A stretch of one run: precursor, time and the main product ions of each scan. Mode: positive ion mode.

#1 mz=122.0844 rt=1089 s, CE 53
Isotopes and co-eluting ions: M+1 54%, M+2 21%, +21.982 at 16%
75.0757	100
79.0541	9
80.9479	8
105.0699	21
122.0845	17

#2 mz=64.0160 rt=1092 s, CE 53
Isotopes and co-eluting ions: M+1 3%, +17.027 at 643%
54.0963	41
58.8621	42
64.0183	100

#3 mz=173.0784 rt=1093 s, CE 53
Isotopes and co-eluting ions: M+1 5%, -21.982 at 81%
69.0700	6
86.0965	100
132.1020	20
173.0787	9

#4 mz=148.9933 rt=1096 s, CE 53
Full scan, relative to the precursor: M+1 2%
51.1945	72
55.8572	73
66.8495	83
72.9983	89
82.2564	80
88.6883	83
107.9671	100
140.7653	100

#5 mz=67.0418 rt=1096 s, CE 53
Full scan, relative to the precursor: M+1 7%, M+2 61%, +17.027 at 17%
57.1508	100

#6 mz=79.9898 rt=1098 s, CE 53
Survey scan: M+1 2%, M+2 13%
53.8360	81
55.6168	100
56.7170	85

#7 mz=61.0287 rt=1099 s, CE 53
52.0008	19
55.7624	20
57.8581	17
61.0286	100

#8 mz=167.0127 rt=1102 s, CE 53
55.9450	24
61.9883	31
77.9898	33
92.0042	35
104.0580	30
121.0845	100

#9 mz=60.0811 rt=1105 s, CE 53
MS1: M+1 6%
60.0447	6
60.0560	3
60.0811	100

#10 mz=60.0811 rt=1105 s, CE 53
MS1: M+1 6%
57.2500	100

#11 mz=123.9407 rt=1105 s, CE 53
77.0914	100

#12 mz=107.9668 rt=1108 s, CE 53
62.9997	100
66.0252	45
74.0385	48

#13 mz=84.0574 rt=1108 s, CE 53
56.0498	100
84.0554	60

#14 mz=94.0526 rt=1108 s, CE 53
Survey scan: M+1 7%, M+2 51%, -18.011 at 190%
58.5841	79
63.4266	100
65.4593	68
71.0252	76
79.1739	94
84.4698	88

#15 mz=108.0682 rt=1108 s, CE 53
50.1371	43
50.4875	43
62.4758	51
62.9998	100
69.1617	48

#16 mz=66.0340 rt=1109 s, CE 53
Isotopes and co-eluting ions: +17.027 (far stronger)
50.8403	4
52.6216	4
56.8844	4
57.4376	4
63.7020	3
66.0341	100

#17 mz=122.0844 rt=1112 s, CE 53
52.9149	8
73.9740	9
75.0421	9
75.0757	100
105.0700	31
122.0845	20

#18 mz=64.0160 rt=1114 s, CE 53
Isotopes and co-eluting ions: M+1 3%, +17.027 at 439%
64.0184	100

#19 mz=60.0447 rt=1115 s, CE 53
60.0447	6
60.0560	5
60.0811	100

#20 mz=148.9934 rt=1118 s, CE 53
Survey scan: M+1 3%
58.4925	78
83.5296	100

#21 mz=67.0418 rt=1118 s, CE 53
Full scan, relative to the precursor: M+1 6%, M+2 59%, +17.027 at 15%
57.2679	100
59.2142	98
64.9454	87

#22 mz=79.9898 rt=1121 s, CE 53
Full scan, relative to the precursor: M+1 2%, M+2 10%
64.5190	100

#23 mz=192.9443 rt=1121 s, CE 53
50.2424	77
57.4809	97
63.6736	84
65.7785	87
74.5031	83
76.2170	78
77.5048	90
82.5849	100
129.1230	96
150.1765	88

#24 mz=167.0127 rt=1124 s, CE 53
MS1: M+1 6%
71.3700	23
104.0571	32
119.8103	24
121.0844	100
156.8765	24

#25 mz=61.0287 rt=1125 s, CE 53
59.1028	22
61.0287	100

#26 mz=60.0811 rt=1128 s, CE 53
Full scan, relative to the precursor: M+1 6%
60.0447	7
60.0560	4
60.0811	100

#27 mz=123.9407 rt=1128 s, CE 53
77.0913	100
112.9063	97

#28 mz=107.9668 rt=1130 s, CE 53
62.9999	100

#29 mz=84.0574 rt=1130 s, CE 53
56.0243	55
56.0499	100

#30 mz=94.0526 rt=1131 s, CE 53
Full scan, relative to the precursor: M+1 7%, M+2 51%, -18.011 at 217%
52.0186	100
85.9624	62
92.0047	90

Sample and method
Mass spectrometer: Thermo Q Exactive Orbitrap
Study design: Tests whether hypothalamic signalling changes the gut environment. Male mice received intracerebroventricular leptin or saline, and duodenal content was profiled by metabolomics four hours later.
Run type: pooled QC
Sample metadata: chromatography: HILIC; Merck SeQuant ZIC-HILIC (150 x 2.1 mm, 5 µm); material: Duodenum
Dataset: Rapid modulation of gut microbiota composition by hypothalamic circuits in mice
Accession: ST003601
